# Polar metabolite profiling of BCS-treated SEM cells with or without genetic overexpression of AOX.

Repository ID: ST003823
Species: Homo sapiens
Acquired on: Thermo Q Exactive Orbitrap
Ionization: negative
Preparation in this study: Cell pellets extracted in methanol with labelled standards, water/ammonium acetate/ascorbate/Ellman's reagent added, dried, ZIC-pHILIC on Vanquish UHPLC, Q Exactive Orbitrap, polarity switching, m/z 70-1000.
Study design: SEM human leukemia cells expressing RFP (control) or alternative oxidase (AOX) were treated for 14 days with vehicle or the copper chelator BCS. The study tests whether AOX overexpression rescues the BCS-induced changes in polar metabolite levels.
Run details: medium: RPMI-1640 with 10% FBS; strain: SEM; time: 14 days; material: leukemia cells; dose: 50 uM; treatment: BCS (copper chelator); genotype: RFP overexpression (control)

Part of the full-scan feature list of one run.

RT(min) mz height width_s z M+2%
3.91 167.988 7.2e5 18 - -
3.91 153.007 7.0e5 6 - -
3.94 205.974 1.3e6 13 - -
3.94 206.990 9.2e5 7 - -
3.94 618.957 8.4e5 7 - -
3.94 795.939 7.6e5 6 - -
3.96 261.958 8.3e5 11 - -
3.98 150.990 8.8e5 6 - -
4.01 229.998 7.0e5 6 - -
4.03 353.974 8.8e5 6 - -
4.03 114.968 8.1e5 6 - -
4.05 307.015 6.7e5 10 - -
4.05 303.957 4.6e5 9 - -
4.05 263.973 2.8e5 6 - -
4.08 155.976 1.3e6 26 - -
4.08 228.008 1.1e6 15 - -
4.08 278.983 8.6e5 19 - -
4.08 246.985 7.8e5 6 - -
4.11 293.967 1.3e6 53 - -
4.13 258.026 1.2e6 10 - -
4.13 202.987 1.3e6 28 - -
4.13 154.995 1.3e6 16 - -
4.13 243.989 6.0e5 21 - -
4.15 229.016 1.1e6 6 - -
4.15 260.969 7.3e5 6 - -
4.18 108.003 1.2e6 12 - -
4.20 294.960 8.8e5 6 - -
4.20 207.982 1.0e6 6 - -
4.25 395.187 1.0e6 6 - -
4.25 168.045 1.2e6 19 - -
4.28 229.998 1.2e6 6 - -
4.33 167.005 1.1e6 9 - -
4.33 164.017 1.0e6 6 - -
4.33 263.973 8.1e5 19 - -
4.37 353.975 1.1e6 12 - -
4.40 335.016 8.1e5 6 - -
4.47 88.106 1.1e6 23 - -
4.47 307.128 1.1e6 16 - -
4.49 306.842 7.2e5 9 - -
4.50 212.017 1.3e6 7 - -
4.50 179.995 1.0e6 6 - -
4.52 228.008 1.2e6 19 - -
4.52 823.915 1.2e6 6 - -
4.54 261.218 6.0e5 6 - -
4.55 246.985 1.2e6 13 - -
4.55 205.982 1.1e6 10 - -
4.57 214.995 1.3e6 21 - -
4.66 260.013 8.6e5 29 - -
4.67 353.975 1.1e6 8 - -
4.69 259.871 1.0e6 5 - -
4.71 306.841 8.7e5 9 - -
4.72 167.988 1.2e6 9 - -
4.72 76.748 8.9e5 13 - -
4.72 275.013 8.5e5 9 - -
4.74 227.013 8.3e5 6 - -
4.77 173.006 1.1e6 10 - -
4.77 139.029 1.1e6 40 - -
4.78 261.218 7.0e5 6 - -
4.81 229.016 1.3e6 7 - -
4.86 307.015 1.3e6 25 - -
4.86 306.843 1.1e6 19 - -
4.89 171.996 1.1e6 6 - -
4.91 303.957 7.5e5 53 - -
4.91 138.968 1.3e6 13 - -
4.94 188.984 1.3e6 7 - -
4.94 167.988 1.1e6 9 - -
4.96 335.016 1.3e6 32 - -
4.96 197.006 8.6e5 6 - -
4.98 353.975 1.1e6 18 - -
5.03 78.905 1.3e6 76 - -
5.03 229.016 1.3e6 6 - -
5.03 241.974 1.1e6 4 - -
5.06 173.007 1.1e6 6 - -
5.06 88.218 9.0e5 6 - -
5.13 138.968 1.2e6 6 - -
5.13 175.486 1.2e6 9 - -
5.18 307.127 8.7e5 4 - -
5.22 259.949 5.2e5 13 - -
5.25 307.128 1.1e6 6 - -
5.25 263.973 8.2e5 16 - -
5.33 207.982 1.3e6 10 - -
5.35 275.013 1.1e6 10 - -
5.35 200.013 1.1e6 18 - -
5.35 88.218 9.4e5 6 - -
5.40 244.008 7.2e5 6 - -
5.44 303.957 7.3e5 22 - -
5.47 139.029 1.2e6 7 - -
5.50 168.045 1.2e6 6 - -
5.52 138.943 1.0e6 6 - -
5.59 306.842 9.8e5 19 - -
5.59 88.218 9.3e5 12 - -
5.61 307.128 1.1e6 12 - -
5.62 244.007 7.7e5 4 - -
5.64 307.015 1.3e6 12 - -
5.64 260.013 8.3e5 16 - -
5.64 189.979 1.1e6 7 - -
5.67 241.974 1.2e6 6 - -
5.69 184.022 1.1e6 7 - -
5.69 353.975 7.5e5 6 - -
5.72 148.994 1.2e6 4 - -
5.72 246.985 1.0e6 6 - -
5.74 120.999 1.1e6 15 - -
5.74 126.986 1.0e6 13 - -
5.77 586.992 8.4e5 27 - -
5.77 122.025 6.0e5 25 - -
5.78 378.969 5.6e5 9 - -
5.79 812.923 9.9e5 18 - -
5.79 273.999 8.8e5 25 - -
5.79 93.034 4.9e5 12 - -
5.79 165.019 3.5e5 24 - -
5.79 288.917 3.4e5 15 - -
5.79 76.970 2.1e5 18 - -
5.79 244.008 1.7e5 6 - -
5.79 225.034 1.4e5 6 - -
5.81 249.150 2.0e5 9 - -
5.81 182.999 1.3e6 18 - -
5.81 123.015 1.1e6 19 - -
5.81 395.173 1.0e6 3 - -
5.81 75.009 7.3e5 25 - -
5.81 183.987 5.9e5 19 - -
5.81 325.184 5.8e5 3 - -
5.81 246.024 5.4e5 58 - -
5.81 297.047 5.1e5 17 - -
5.81 311.169 4.9e5 3 - -
5.81 339.200 4.7e5 3 - -
5.81 123.009 3.3e5 57 - -
5.81 103.040 2.2e5 6 - -
5.81 595.982 2.1e5 10 - -
5.81 271.035 1.9e5 12 - -
5.81 131.035 1.7e5 7 - -
5.81 269.248 1.4e5 6 - -
5.81 246.005 1.4e5 18 - -
5.81 231.011 1.3e5 3 - -
5.81 230.018 1.0e5 4 - -
5.83 625.951 3.9e5 15 - -
5.83 237.124 2.1e5 24 - -
5.84 379.978 1.3e6 22 - -
5.84 286.919 6.7e5 58 - -
5.84 212.002 2.8e5 24 - -
5.84 587.995 2.7e5 9 - -
5.84 73.029 2.6e5 36 - -
5.84 144.030 2.0e5 16 - -
5.84 399.961 1.3e5 6 - -
5.86 157.123 1.2e6 144 - -
5.86 368.010 4.6e5 56 - -
5.86 227.202 4.0e5 81 - -
5.86 166.054 3.9e5 18 - -
5.86 157.087 3.0e5 138 - -
5.86 161.036 2.4e5 61 - -
5.86 242.176 2.0e5 6 - -
5.86 74.991 1.8e5 12 - -
5.86 382.964 1.4e5 4 - -
5.88 426.937 4.7e5 9 - -
5.88 417.949 7.9e4 4 - -
5.89 112.988 4.7e5 7 - -
5.89 87.045 4.4e5 78 - -
5.89 150.002 2.8e5 9 - -
5.89 166.015 1.8e5 15 - -
5.89 245.040 9.9e4 4 - -
5.89 298.048 6.9e4 19 - -
5.91 122.007 2.0e5 10 - -
5.91 235.170 1.4e5 13 - -
5.91 277.944 1.3e5 6 - -
5.91 154.981 1.3e5 13 - -
5.91 249.170 1.0e5 7 - -
5.91 256.973 1.0e5 5 - -
5.94 120.999 6.8e5 13 - -
5.94 197.977 2.3e5 18 - -
5.94 161.009 2.0e5 36 - -
5.94 472.943 1.3e5 9 - -
5.94 333.019 1.2e5 8 - -
5.94 144.111 1.2e5 15 - -
5.94 261.061 1.1e5 9 - -
5.94 163.061 9.5e4 7 - -
5.96 248.973 4.9e5 147 - -
5.96 135.971 1.7e5 13 - -
5.96 197.979 1.7e5 10 - -
5.96 153.947 8.6e4 10 - -
5.96 197.914 8.2e4 6 - -
5.96 135.045 7.4e4 9 - -
5.99 135.986 1.3e5 12 - -
5.99 182.989 1.3e5 7 - -
5.99 249.170 6.7e4 4 - -
6.01 87.009 5.4e5 12 - -
6.01 153.992 2.5e5 12 - -
6.01 151.040 2.1e5 25 - -
6.01 185.155 1.7e5 13 - -
6.01 294.179 1.1e5 15 - -
6.01 199.134 9.5e4 6 - -
6.01 84.443 8.2e4 6 - -
6.01 377.054 8.1e4 7 - -
6.01 291.159 7.2e4 4 - -
6.03 608.975 1.1e5 16 - -
6.04 199.170 6.0e5 140 - -
6.04 289.037 5.8e5 3 - -
6.04 131.091 4.0e5 21 - -
6.04 241.217 1.7e5 101 - -
6.04 158.127 1.5e5 16 - -
6.04 199.097 1.1e5 10 - -
6.04 141.019 1.0e5 9 - -
6.04 307.047 9.8e4 15 - -
6.04 96.009 8.8e4 7 - -
6.04 395.187 8.3e4 4 - -
6.05 394.752 1.9e5 5 - -
6.06 145.014 1.3e6 10 - -
6.06 226.996 2.6e5 19 - -
6.06 394.999 2.5e5 13 - -
6.06 127.004 1.6e5 22 - -
6.06 200.010 1.2e5 10 - -
6.06 160.061 1.1e5 10 - -
6.06 114.019 1.0e5 13 - -
6.06 198.060 9.3e4 7 - -
6.06 100.004 8.6e4 7 - -
6.08 409.043 8.3e5 21 - -
6.08 392.036 3.4e5 24 1 -
6.08 348.996 2.4e5 74 - -
6.08 264.160 1.9e5 129 - -
6.08 373.022 1.6e5 25 - -
6.08 187.097 1.5e5 13 - -
6.08 185.082 1.2e5 21 - -
6.08 363.175 1.1e5 10 - -
6.08 423.058 9.1e4 10 - -
6.08 418.044 8.9e4 6 - -
6.08 287.922 8.0e4 12 - -
6.08 159.066 7.8e4 6 - -
6.08 239.129 5.5e4 6 - -
6.11 219.015 2.2e5 16 - -
6.11 401.057 1.9e5 22 - -
6.11 422.003 1.7e5 9 - -
6.11 144.002 1.5e5 18 - -
6.11 183.103 1.4e5 21 - -
6.11 154.014 1.3e5 72 - -
6.11 103.040 1.2e5 18 - -
6.11 193.024 1.1e5 18 - -
6.11 157.051 1.0e5 13 - -
6.11 231.012 9.6e4 7 - -
6.11 235.035 7.8e4 4 - -
6.11 244.007 6.3e4 18 - -
6.13 384.050 1.1e5 20 - -
6.13 85.029 1.3e6 31 1 -
6.13 145.014 1.1e6 18 - -
6.13 143.108 1.1e6 69 - -
6.13 102.020 8.8e5 24 - -
6.13 347.026 8.6e5 19 1 -
6.13 83.014 5.0e5 28 - -
6.13 394.986 3.9e5 7 - -
6.13 115.003 2.2e5 30 - -
6.13 191.039 2.0e5 25 - -
6.13 118.014 1.2e5 9 - -
6.13 177.092 1.2e5 36 - -
6.13 539.010 1.1e5 28 - -
6.13 228.994 1.1e5 6 - -
6.13 135.045 9.3e4 6 - -
6.13 279.233 7.3e4 6 - -
6.13 229.959 6.9e4 4 - -
6.13 263.040 6.4e4 9 - -
6.13 399.961 5.8e4 13 - -
6.13 469.010 5.6e4 6 - -
6.15 364.052 2.0e5 17 - -
6.15 558.024 5.8e4 27 - -
6.16 87.009 7.0e5 7 - -
6.16 390.036 6.2e5 25 - -
6.16 166.054 2.9e5 33 - -
6.16 112.012 1.4e5 18 - -
6.16 410.046 1.2e5 21 - -
6.16 415.009 1.1e5 28 - -
6.16 573.031 1.1e5 28 - -
6.16 131.035 9.4e4 24 - -
6.16 169.016 8.1e4 12 - -
6.16 197.912 8.0e4 19 - -
6.16 153.946 7.7e4 15 - -
6.16 326.188 6.8e4 9 - -
6.18 71.014 3.9e5 31 - -
6.18 229.976 2.7e5 34 - -
6.18 274.997 2.4e5 19 - -
6.18 124.988 1.2e5 22 - -
6.18 113.991 1.1e5 9 - -
6.18 564.021 1.1e5 19 - -
6.18 274.893 9.6e4 12 - -
6.18 362.810 8.8e4 16 - -
6.18 155.071 8.4e4 13 - -
6.18 152.035 8.4e4 13 - -
6.18 80.891 7.2e4 7 - -
6.18 580.999 5.9e4 6 - -
6.21 115.076 8.3e5 75 - -
6.21 408.046 2.4e5 19 - -
6.21 557.023 2.3e5 19 - -
6.21 137.036 1.8e5 64 - -
6.21 148.033 1.6e5 40 - -
6.21 169.087 1.4e5 19 - -
6.21 208.986 1.2e5 24 - -
6.21 365.054 1.0e5 4 - -
6.21 146.017 8.1e4 7 - -
6.21 205.160 7.7e4 6 - -
6.21 385.979 7.1e4 4 - -
6.21 154.048 6.7e4 6 - -
6.23 261.980 2.7e5 3 - -
6.23 395.168 2.0e5 9 - -
6.23 394.749 1.7e5 3 - -
6.23 351.979 1.2e5 3 - -
6.23 172.025 9.2e4 10 - -
6.23 209.002 8.6e4 7 - -
6.23 248.002 8.2e4 27 - -
6.23 220.007 5.6e4 33 - -
6.23 322.981 5.6e4 10 - -
6.26 556.024 7.4e5 36 - -
6.26 277.018 4.1e5 19 - -
6.26 148.043 1.3e5 6 - -
6.26 96.009 1.1e5 13 - -
6.26 116.983 9.4e4 10 - -
6.26 265.148 9.1e4 7 - -
6.26 269.212 7.9e4 10 - -
6.26 232.007 6.3e4 24 - -
6.28 101.061 3.4e5 141 - -
6.28 108.003 2.0e5 15 - -
6.28 563.007 1.2e5 40 - -
6.28 277.943 1.1e5 9 - -
6.28 429.051 9.3e4 6 - -
6.28 440.970 8.7e4 14 - -
6.28 90.750 7.5e4 43 - -
6.28 103.004 6.8e4 6 - -
6.30 274.988 1.2e5 30 - -
6.30 408.058 1.1e5 13 - -
6.30 595.978 8.4e4 38 - -
6.31 729.997 3.7e5 37 1 -
6.31 278.012 2.6e5 15 - -
6.31 460.900 1.4e5 15 1 -
6.31 288.041 1.2e5 9 - -
6.31 200.174 1.1e5 54 - -
6.31 118.030 1.1e5 39 - -
6.31 367.991 1.0e5 3 - -
6.31 169.000 9.4e4 10 - -
6.31 274.890 9.0e4 7 - -
6.31 407.028 6.5e4 13 - -
6.31 233.017 5.8e4 10 - -
6.33 118.041 1.2e5 122 - -
6.33 802.933 1.0e5 13 - -
6.33 782.950 9.5e4 10 - -
6.33 119.035 7.5e4 18 - -
6.33 118.014 6.1e4 7 - -
6.35 363.039 1.6e5 55 - -
6.35 275.044 1.2e5 52 - -
6.36 203.082 5.9e5 16 - -
6.36 148.044 3.2e5 13 - -
6.36 275.029 2.2e5 10 - -
6.36 154.981 1.4e5 28 - -
6.36 218.023 1.1e5 43 - -
6.36 395.176 9.8e4 7 - -
6.36 275.136 9.5e4 20 - -
6.36 363.179 8.7e4 19 - -
6.36 198.061 8.4e4 28 - -
6.36 204.012 6.4e4 7 - -
6.38 246.019 3.7e5 64 - -
6.38 557.023 2.0e5 25 - -
6.38 363.030 1.4e5 51 - -
6.38 363.054 6.5e4 7 - -
6.38 350.004 2.0e5 51 - -
6.38 197.996 1.8e5 15 - -
6.38 247.011 1.8e5 48 1 -
6.38 311.995 6.2e4 3 - -
6.41 154.057 7.0e5 19 - -
6.41 748.980 4.1e5 36 - -
6.41 316.040 3.5e5 53 - -
6.41 561.988 1.5e5 35 - -
6.41 321.046 1.0e5 24 - -
6.41 288.034 7.9e4 6 - -
6.41 197.913 7.5e4 19 - -
6.41 207.051 7.5e4 12 - -
6.41 141.092 7.4e4 54 - -
6.41 185.112 7.3e4 7 - -
6.41 322.981 5.8e4 12 - -
6.43 458.902 3.1e5 75 - -
6.43 187.022 3.2e5 46 - -
6.43 362.969 2.5e5 28 - -
6.43 715.015 1.6e5 42 1 -
6.43 781.954 1.5e5 34 - -
6.43 146.025 1.4e5 63 - -
6.43 770.963 1.3e5 32 - -
6.43 290.012 7.0e4 12 - -
6.43 156.996 6.0e4 19 - -
6.46 217.020 9.7e5 63 - -
6.46 80.780 3.7e5 36 - -
6.46 425.988 2.6e5 24 - -
6.46 274.997 2.3e5 32 - -
6.46 84.332 2.2e5 12 - -
6.46 744.987 1.6e5 42 - -
6.46 80.779 1.3e5 42 - -
6.46 80.891 1.0e5 9 - -
6.46 172.025 8.9e4 12 - -
6.46 134.025 8.0e4 16 - -
6.46 152.985 7.7e4 6 - -
6.46 154.995 7.6e4 10 - -
6.46 182.989 7.2e4 44 - -
6.46 275.131 7.1e4 15 - -
6.46 228.205 6.3e4 19 - -
6.46 400.948 5.7e4 13 - -
6.48 593.977 4.6e5 41 - -
6.48 112.988 7.7e5 6 - -
6.48 780.952 3.5e5 48 - -
6.48 338.015 2.7e5 54 - -
